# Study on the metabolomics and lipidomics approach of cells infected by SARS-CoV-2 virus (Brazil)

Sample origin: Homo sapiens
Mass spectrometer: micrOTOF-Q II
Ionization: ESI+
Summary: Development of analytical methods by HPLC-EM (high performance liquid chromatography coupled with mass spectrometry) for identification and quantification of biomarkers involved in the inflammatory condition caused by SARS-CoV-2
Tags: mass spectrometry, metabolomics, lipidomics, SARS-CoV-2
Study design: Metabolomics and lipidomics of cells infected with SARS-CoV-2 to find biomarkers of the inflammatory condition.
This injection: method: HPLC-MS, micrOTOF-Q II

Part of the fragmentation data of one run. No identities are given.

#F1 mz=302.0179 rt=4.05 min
ProductMz	116.9772	110.0860	108.0637	102.0898
Abundance	0.21	0.39	0.30	1.00

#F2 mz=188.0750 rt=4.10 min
ProductMz	146.0520	143.0668	133.0539	131.9654	118.0595	117.0554	116.0496	115.0503	102.0487
Abundance	0.59	0.32	0.36	0.20	0.58	0.52	0.26	0.60	1.00

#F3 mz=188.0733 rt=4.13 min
ProductMz	156.0318	146.0532	144.0826	143.8933	143.0656	130.1613	118.0631	117.0748	116.0399	115.0504	103.0430	102.9948	102.0525	95.0571	91.0484
Abundance	0.02	0.20	0.10	0.03	0.10	0.14	0.25	0.09	0.09	1.00	0.07	0.03	0.26	0.07	0.10

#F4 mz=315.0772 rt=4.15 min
ProductMz	315.0737	258.0828	257.0701	102.0561	49.0722
Abundance	1.00	0.04	0.04	0.01	0.01

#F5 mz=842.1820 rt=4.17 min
ProductMz	694.0299	650.5048	639.1038	638.0894	621.5465	400.9169	362.0451	349.0356	348.0070	304.0345	303.0154	295.1089	294.1168	293.1001	292.8938	289.9936
Abundance	0.06	0.05	0.51	0.11	0.03	0.05	0.06	0.11	0.07	0.12	0.14	0.17	0.13	1.00	0.03	0.07

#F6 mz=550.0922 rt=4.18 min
ProductMz	527.8955	483.3259	477.9514	407.3416	348.9807	348.0296	347.0094	346.1992	346.0029	342.0073	325.0590	316.0727	315.0907	303.0269	302.2252	302.0240	293.0804	205.1656	190.9038	163.0218	159.1158	147.0667	146.0560	144.0706	118.1491	118.0639	100.8600
Abundance	0.21	0.09	0.15	0.10	0.10	0.23	0.47	0.13	0.81	0.17	0.11	0.20	0.30	0.21	0.06	1.00	0.20	0.26	0.10	0.17	0.13	0.21	0.58	0.30	0.10	0.27	0.08

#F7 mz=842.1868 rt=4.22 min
ProductMz	817.8845	816.4620	713.2543	691.9717	641.0992	640.8297	640.1067	639.6387	639.2801	639.0959	638.3798	638.1086	615.9147	601.9948	586.6847	585.4966	578.0812	550.0945	514.3644	475.0454	388.9415	372.4297	347.0157	345.2231	345.1429	337.0958	294.0951	293.0978	291.8481	256.1184	160.0531
Abundance	0.11	0.06	0.03	0.13	0.09	0.03	0.09	0.06	0.04	0.41	0.05	0.54	0.16	0.09	0.04	0.03	0.07	0.09	0.05	0.06	0.09	0.03	0.29	0.05	0.03	0.07	0.10	1.00	0.06	0.07	0.19

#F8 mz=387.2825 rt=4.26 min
ProductMz	289.2219	255.1632	206.0925	136.9747	110.0174	109.0078	101.9579
Abundance	0.66	1.00	0.84	0.74	0.42	0.18	0.70

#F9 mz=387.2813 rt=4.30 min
ProductMz	387.2862	385.3294	347.0113	346.0049	325.0957	289.1919	271.2041	210.1750	114.0759	109.1308	109.0587	97.0584
Abundance	1.00	0.19	0.16	0.14	0.17	0.09	0.19	0.07	0.09	0.10	0.22	0.13

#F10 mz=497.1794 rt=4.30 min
ProductMz	459.7986	385.8481	366.0127	321.2178	294.9897	294.0878	293.0943	291.0660	265.8365	195.1275	160.0429	132.0617	114.0530
Abundance	0.06	0.04	0.03	0.04	0.04	0.18	1.00	0.03	0.02	0.02	0.03	0.16	0.09

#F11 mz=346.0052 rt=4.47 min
ProductMz	344.0124	304.0204	303.0186	302.0150	299.0534	265.0228	260.0383	259.0246	258.0174	231.0118	198.0179	173.9884	172.0490	160.9753	156.0901	142.9905	134.0096	132.9410	128.1511	127.8801	116.9873	115.9763	114.9805	113.1164	112.1013	112.0106	111.0893	110.9847	109.9460	101.9597	99.0860	98.0906	97.9480	97.0665	95.0523
Abundance	0.05	0.04	0.17	1.00	0.04	0.02	0.05	0.04	0.06	0.03	0.04	0.03	0.03	0.06	0.05	0.04	0.05	0.02	0.02	0.03	0.10	0.05	0.05	0.02	0.28	0.02	0.07	0.08	0.04	0.05	0.11	0.05	0.04	0.09	0.05

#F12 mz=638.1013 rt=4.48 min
ProductMz	499.9758	477.9775	389.0555	348.0216	347.0149	294.1026	293.8745	293.0976	161.0716	160.0574	132.0608	114.0815
Abundance	0.03	0.02	0.03	0.04	0.14	0.11	0.03	1.00	0.02	0.04	0.08	0.03

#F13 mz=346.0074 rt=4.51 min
ProductMz	327.2516	305.0257	304.0305	303.7591	303.0250	302.0226	301.7909	300.0133	285.9890	260.7089	259.0713	258.0209	218.9188	158.9879	156.9652	154.0135	147.0687	133.9971	131.9662	131.0035	124.9590	116.9748	115.9795	112.0986	111.9969	111.0906	110.0729	100.9496	99.0872	98.9755	98.0625	97.0695	94.9618	84.9485
Abundance	0.08	0.07	0.06	0.02	0.04	1.00	0.02	0.04	0.07	0.03	0.08	0.32	0.04	0.05	0.05	0.08	0.06	0.05	0.04	0.08	0.05	0.07	0.20	0.40	0.02	0.25	0.05	0.09	0.03	0.06	0.07	0.25	0.02	0.06

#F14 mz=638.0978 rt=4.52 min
ProductMz	601.1500	372.9017	349.0190	347.0166	346.0070	318.0528	295.0941	294.1046	293.0964	160.0588	132.0619	114.0511	113.1114
Abundance	0.02	0.02	0.03	0.13	0.02	0.03	0.05	0.06	1.00	0.06	0.12	0.07	0.02

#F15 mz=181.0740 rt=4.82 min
ProductMz	162.9854	142.0621	131.9757	125.0476	124.9763	124.0505	113.9523	109.0467	96.9653	95.0235
Abundance	0.10	0.07	0.05	0.10	0.05	1.00	0.08	0.10	0.10	0.10

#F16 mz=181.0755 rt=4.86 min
ProductMz	131.9722	124.1294	124.0491	97.9752	97.0493	96.9624	95.9657	95.0150
Abundance	0.11	0.05	1.00	0.05	0.10	0.07	0.11	0.09

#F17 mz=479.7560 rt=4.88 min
ProductMz	472.1744	471.2233	463.7126	461.6685	437.6953	421.4446	420.1355	415.7266	398.1600	394.0106	380.9654	375.9703	370.9516	358.2225	357.7395	349.1633	329.1364	328.1635	324.0007	321.0947	302.1408	302.0135	296.8476	295.9613	293.1035	291.9968	287.9599	264.9838	171.0076	156.1564	112.1159	104.0482
Abundance	0.08	0.15	0.28	0.04	0.14	0.06	0.21	0.24	0.18	0.13	0.28	0.32	0.20	0.36	1.00	0.26	0.27	0.25	0.16	0.21	0.13	0.19	0.34	0.22	0.35	0.05	0.16	0.24	0.31	0.19	0.24	0.26

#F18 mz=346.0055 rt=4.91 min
ProductMz	346.0073	340.1863	325.7732	313.6761	304.0256	303.0211	302.0190	269.1266	258.0269	256.0363	153.0683	145.9870	132.9777	116.9778	115.0875	114.9654	114.1058	113.9897	113.1049	112.0987	111.0884	110.0680	102.0463	99.9411	98.9798	97.0733	96.9523	96.0583	95.0497
Abundance	0.17	0.07	0.08	0.09	0.06	0.20	1.00	0.06	0.14	0.06	0.06	0.06	0.11	0.13	0.12	0.11	0.07	0.06	0.15	0.63	0.38	0.10	0.10	0.09	0.06	0.27	0.09	0.09	0.08

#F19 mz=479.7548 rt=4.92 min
ProductMz	477.3735	471.2358	464.4380	462.2473	459.2559	415.3268	402.9584	396.9604	377.0915	373.9433	362.7286	359.1951	358.3817	357.7211	354.1885	348.0017	347.0194	346.0094	327.6961	302.0135	272.2330	258.0338	251.9767	183.1016	173.0899	141.0839	134.8477	127.0831	125.0224	114.9760	112.1168	104.9590
Abundance	0.33	0.39	0.17	0.39	0.20	0.16	0.23	0.43	0.21	0.49	0.39	0.09	0.16	1.00	0.38	0.37	0.17	0.54	0.46	0.47	0.31	0.40	0.34	0.26	0.45	0.11	0.08	0.34	0.50	0.19	0.25	0.45

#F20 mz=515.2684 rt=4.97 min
ProductMz	505.8383	494.9129	481.4081	473.8587	460.2963	438.9489	427.2197	419.4591	415.7580	415.4458	413.2117	412.9009	391.9021	370.9272	358.2090	348.7120	347.0321	345.9947	342.9834	340.9550	333.8267	324.9847	287.9537	218.0368	157.1025	115.0808	115.0320	102.0481	97.0743
Abundance	0.26	0.14	0.25	0.32	0.42	0.47	0.72	0.16	0.09	0.19	0.25	0.44	0.75	0.54	0.84	0.93	0.51	0.89	0.53	0.68	0.12	1.00	0.86	0.47	0.65	0.72	0.28	0.84	0.68

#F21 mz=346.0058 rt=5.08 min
ProductMz	346.0101	333.1510	309.1416	304.0259	302.0219	300.0915	300.0157	293.1370	259.0440	258.0224	256.0238	252.1239	186.0896	156.9969	150.9855	134.0024	130.9968	130.0417	118.9884	116.9787	116.0659	114.9286	113.1020	112.0961	111.0877	110.0634	106.0547	101.9622	99.9842	99.9451	99.0820	98.0780	97.0704	85.9660
Abundance	0.27	0.04	0.05	0.08	1.00	0.07	0.12	0.04	0.05	0.26	0.08	0.05	0.06	0.04	0.06	0.05	0.06	0.04	0.05	0.06	0.13	0.06	0.13	0.85	0.22	0.08	0.07	0.06	0.08	0.05	0.10	0.05	0.28	0.07

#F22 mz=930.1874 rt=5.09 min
ProductMz	911.1718	866.5049	845.6407	835.1299	825.2792	759.0797	739.2714	692.0226	642.0564	641.3344	641.1027	640.0828	639.1218	615.8775	573.9162	351.0890	350.0111	348.0037	299.9012	293.1086	292.7959
Abundance	0.09	0.08	0.13	0.15	0.26	0.12	0.25	0.17	0.24	0.30	0.14	0.28	0.15	0.06	0.16	0.09	0.05	0.23	0.11	1.00	0.05

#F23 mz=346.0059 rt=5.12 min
ProductMz	346.0061	329.1454	313.2061	308.1770	304.0164	303.0145	302.0245	300.3074	300.1637	300.0235	283.1365	258.0102	257.0442	256.0239	248.0146	230.0038	215.0237	189.0039	171.9917	157.9972	157.0048	153.0141	142.9772	131.9651	115.9838	114.9521	113.0992	112.0945	111.0986	110.0660	101.9561	101.0612	99.9342	99.0916	98.0779	97.0675
Abundance	0.40	0.06	0.09	0.07	0.11	0.45	0.76	0.06	0.10	0.08	0.05	0.08	0.06	0.09	0.05	0.07	0.05	0.08	0.10	0.06	0.10	0.05	0.07	0.11	0.10	0.05	0.07	1.00	0.10	0.06	0.07	0.07	0.05	0.29	0.08	0.48

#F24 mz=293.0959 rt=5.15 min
ProductMz	293.0995	275.0927	160.0580	141.0648	133.0609	132.0622	121.0183	115.0534	114.0564	102.0516	101.9704	101.0423	96.0374
Abundance	0.60	0.04	0.72	0.04	0.15	1.00	0.06	0.04	0.36	0.19	0.02	0.04	0.05

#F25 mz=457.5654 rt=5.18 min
ProductMz	455.1845	443.2249	410.1653	399.2154	397.7753	394.9847	389.2640	385.2136	368.1967	339.1408	312.1498	311.9548	311.1785	308.6659	302.0618	286.1727	281.1204	280.0305	276.1670	269.1252	139.0790	136.0470	130.1205	123.0747	115.0878	112.0874	102.0536	99.0867
Abundance	0.27	0.58	0.48	0.26	0.30	0.36	0.43	0.43	0.43	0.33	0.34	0.44	0.57	0.55	0.31	0.37	0.31	0.52	1.00	0.62	0.42	0.66	0.29	0.36	0.40	0.84	0.68	0.54

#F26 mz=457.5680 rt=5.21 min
ProductMz	443.2274	422.7043	422.2139	419.2270	395.6810	390.2402	389.2429	366.9698	365.0009	357.9927	344.0089	341.9973	323.1019	302.0244	300.0612	295.1208	276.1692	271.1249	269.1351	268.1314	262.1151	225.1081	113.0631	112.0765	103.0501	102.0474	98.0695	95.0518
Abundance	0.43	0.44	0.96	0.44	0.64	0.49	1.00	0.48	0.55	0.44	0.51	0.45	0.44	0.43	0.51	0.45	0.89	0.42	0.61	0.69	0.71	0.50	0.89	0.43	0.44	0.50	0.57	0.55

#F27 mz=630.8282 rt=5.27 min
ProductMz	629.3133	629.1265	623.0025	616.3796	546.3298	534.0887	516.2823	502.2159	491.0315	488.2481	471.2333	455.2219	454.8736	448.0256	431.9885	431.0540	416.3042	399.1898	385.1940	381.1736	355.1524	350.0214	337.0466	333.0779	329.1811	315.0839	299.1607	293.1027	281.1119	264.1031	261.0318	230.1290	122.0558	119.0781	116.0558	98.0621
Abundance	0.23	0.33	0.28	0.59	0.24	0.29	0.22	0.25	0.23	0.26	0.20	0.22	0.25	0.28	0.33	0.24	0.54	0.33	0.42	0.30	0.25	0.26	0.45	0.20	1.00	0.32	0.33	0.48	0.22	0.22	0.21	0.23	0.33	0.54	0.49	0.36

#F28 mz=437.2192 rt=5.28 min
ProductMz	428.2123	359.2206	356.2803	355.0899	348.7350	342.0178	337.1968	337.0573	336.7996	309.1852	304.0730	130.0698	102.0541
Abundance	0.35	0.47	0.43	0.38	0.18	0.59	0.46	0.59	0.28	0.39	0.26	0.47	1.00

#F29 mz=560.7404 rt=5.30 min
ProductMz	553.2087	533.7017	524.7173	508.1928	493.2453	485.2429	484.2188	475.2047	462.1873	456.1467	437.4264	424.2049	414.1759	397.2064	380.6926	371.6636	346.0015	344.1237	343.1295	318.1411	317.0506	315.1232	307.1154	273.0995	272.1353	171.0886	132.0889	130.0948	129.0966	127.0450	120.0791	115.0443	111.0845	110.0717	102.0601	101.0600
Abundance	0.34	0.30	0.32	0.26	0.26	0.43	0.33	0.28	0.48	0.29	0.28	0.31	0.26	0.47	0.32	0.30	0.57	0.26	0.34	0.28	0.28	0.32	0.43	0.30	0.32	0.28	0.32	0.32	0.37	0.40	1.00	0.38	0.33	0.28	0.33	0.28

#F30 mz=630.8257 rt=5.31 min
ProductMz	622.2833	616.3355	614.6243	614.2465	610.3057	604.3651	571.7925	571.2910	569.0727	545.2598	499.3529	499.2453	490.7638	485.2540	482.2365	460.1535	436.1989	400.2538	380.1953	371.0064	364.0837	362.1862	351.1781	346.0204	337.0660	329.2087	327.1561	315.0625	312.1285	293.0815	285.8790	155.0371	143.0801	132.0695	119.0779	102.0479
Abundance	0.57	0.89	0.52	0.33	0.45	0.43	0.54	0.48	0.34	0.36	0.49	0.75	0.39	0.36	0.39	0.35	0.33	0.37	0.42	0.39	0.51	0.40	0.35	1.00	0.44	0.74	0.47	0.33	0.44	0.44	0.47	0.31	0.37	0.31	0.33	0.46

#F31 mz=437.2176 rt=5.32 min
ProductMz	426.2060	383.6669	372.1585	371.1962	366.4131	337.0684	327.1369	323.0511	317.1306	316.1046	306.1501	293.0887	110.0612
Abundance	0.45	0.45	0.52	0.26	0.16	0.55	0.48	0.21	0.51	0.45	0.23	0.74	1.00

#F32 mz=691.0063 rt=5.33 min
ProductMz	689.3361	658.6786	648.0198	647.0262	626.0188	619.2387	603.0354	585.0133	572.0209	541.0429	528.8481	522.9166	488.2003	443.2165	431.1520	413.1707	360.1330	348.9858	347.0260	346.0131	343.1341	342.1289	326.2211	326.1282	316.1091	304.0466	303.0111	298.1590	293.0939	290.0598	169.0122	141.1035	136.0838	114.0927	113.0979	102.0489
Abundance	0.26	0.17	0.13	1.00	0.12	0.20	0.28	0.17	0.12	0.13	0.14	0.26	0.17	0.19	0.30	0.25	0.16	0.23	0.28	0.49	0.11	0.15	0.19	0.15	0.13	0.15	0.32	0.19	0.17	0.24	0.21	0.18	0.16	0.22	0.17	0.16

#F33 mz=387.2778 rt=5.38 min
ProductMz	378.6888	370.6874	356.0204	347.0082	346.1887	337.6981	332.1918	273.1710	272.2321	271.2026	269.0024	268.1359	267.1122	140.0744	129.0566	120.0715	119.0783	116.0763	114.0652	111.0925	110.0668	109.0575	107.9918	97.0609
Abundance	0.46	0.51	0.59	0.28	0.69	0.21	0.64	0.55	0.40	0.56	0.68	0.56	0.62	0.49	0.49	0.65	0.54	0.72	0.35	0.49	1.00	0.54	0.17	0.87

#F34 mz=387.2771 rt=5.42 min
ProductMz	387.2795	376.1493	368.3184	368.2061	348.9453	345.9963	344.0374	340.9713	339.9398	328.9374	328.2272	321.1267	315.6870	311.1416	283.1917	273.0478	254.1717	247.1760	127.0325	123.1058	120.0864	119.0833	117.0734	116.0684	109.0612	107.0401	104.0563	103.0344	97.0539	95.0590
Abundance	1.00	0.20	0.17	0.14	0.18	0.45	0.19	0.19	0.11	0.19	0.17	0.14	0.21	0.18	0.14	0.17	0.24	0.17	0.23	0.18	0.38	0.13	0.16	0.20	0.51	0.20	0.15	0.22	0.29	0.22

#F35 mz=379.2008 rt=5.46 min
ProductMz	377.1567	370.2277	358.2146	342.1692	341.2011	340.6727	337.1874	333.1913	332.1588	331.0699	330.6604	329.6699	329.1776	328.6676	321.6531	306.8229	274.1395	264.2153	254.1299	132.0895	120.0755	119.9182	117.0763	116.0865	115.0801	104.0570	103.0538	102.0496	98.0535
Abundance	0.23	0.56	0.25	0.22	0.42	0.26	0.41	0.37	0.38	0.20	1.00	0.29	0.27	0.67	0.27	0.20	0.30	0.28	0.27	0.21	0.74	0.28	0.24	0.26	0.29	0.22	0.40	0.21	0.23

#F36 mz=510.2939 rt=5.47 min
ProductMz	505.0130	499.2535	492.2998	485.0449	473.2446	431.6799	422.2634	398.9322	396.0089	393.9998	393.2495	390.8503	380.4691	376.2060	373.2184	369.0101	342.0855	326.1397	324.2669	324.1313	322.1822	309.1830	308.9536	308.1618	302.0868	298.1516	293.0932	290.1488	282.1970	233.8891	202.8786	128.0420	126.0692	120.0820	110.0688	93.0372
Abundance	0.11	0.15	0.23	0.10	0.07	0.11	0.09	0.15	0.11	0.09	0.12	0.13	0.12	0.10	0.06	0.12	0.10	0.11	0.08	0.10	0.12	0.06	0.06	0.21	0.06	0.13	0.11	0.07	0.11	0.10	0.11	0.14	0.07	0.09	1.00	0.13

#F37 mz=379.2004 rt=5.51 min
ProductMz	370.6924	370.2030	363.1968	362.3254	342.9234	333.2009	330.7281	330.6502	328.6735	321.6661	316.1772	315.1755	298.1543	274.1651	151.1059	146.0529	130.0486	121.0963	120.0748	117.0919	116.0686	112.0824	103.0480	98.0542
Abundance	0.14	0.16	0.12	0.08	0.08	0.23	0.10	0.09	0.31	0.09	0.12	0.09	0.08	0.08	0.10	0.08	0.08	0.09	0.40	0.09	1.00	0.23	0.26	0.37

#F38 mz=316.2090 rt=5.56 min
ProductMz	316.2073	312.8860	280.1573	123.1136	115.0678	110.0729	103.0831	102.0872	98.0193	93.0602
Abundance	1.00	0.02	0.02	0.08	0.02	0.06	0.05	0.95	0.02	0.03

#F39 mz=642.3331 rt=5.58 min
ProductMz	623.8560	608.3409	567.9059	504.2294	471.2553	469.8040	467.1410	463.9492	452.4470	432.6649	422.2720	405.9484	379.9528	373.1550	353.0231	350.9809	349.1036	349.0067	347.0092	345.0058	331.1219	331.0548	329.1514	326.9691	313.3668	306.0208	295.1056	294.0852	293.0806	286.1141	264.9797	169.9777	132.0613	113.1275	112.0950	111.0824
Abundance	0.24	0.29	0.23	0.33	0.30	0.48	0.34	0.32	0.17	0.38	0.25	0.36	0.24	0.41	0.25	0.35	0.24	0.61	0.37	0.32	0.34	0.45	0.30	0.23	0.18	0.44	1.00	0.28	0.57	0.42	0.30	0.21	0.42	0.50	0.28	0.25

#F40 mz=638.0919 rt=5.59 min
ProductMz	599.2149	596.8137	568.0044	522.8878	510.3115	475.2330	467.8472	425.7093	421.9785	361.8942	348.0216	347.0173	346.0128	344.0191	331.0373	322.1468	315.0692	303.0324	302.0171	295.1087	294.8729	294.2234	294.1014	293.0976	267.9419	239.8036	133.0628	132.0588	120.1068	114.0498
Abundance	0.02	0.03	0.03	0.03	0.02	0.04	0.02	0.04	0.02	0.03	0.07	0.22	0.22	0.04	0.04	0.02	0.04	0.03	0.03	0.03	0.02	0.03	0.21	1.00	0.03	0.02	0.06	0.07	0.02	0.07
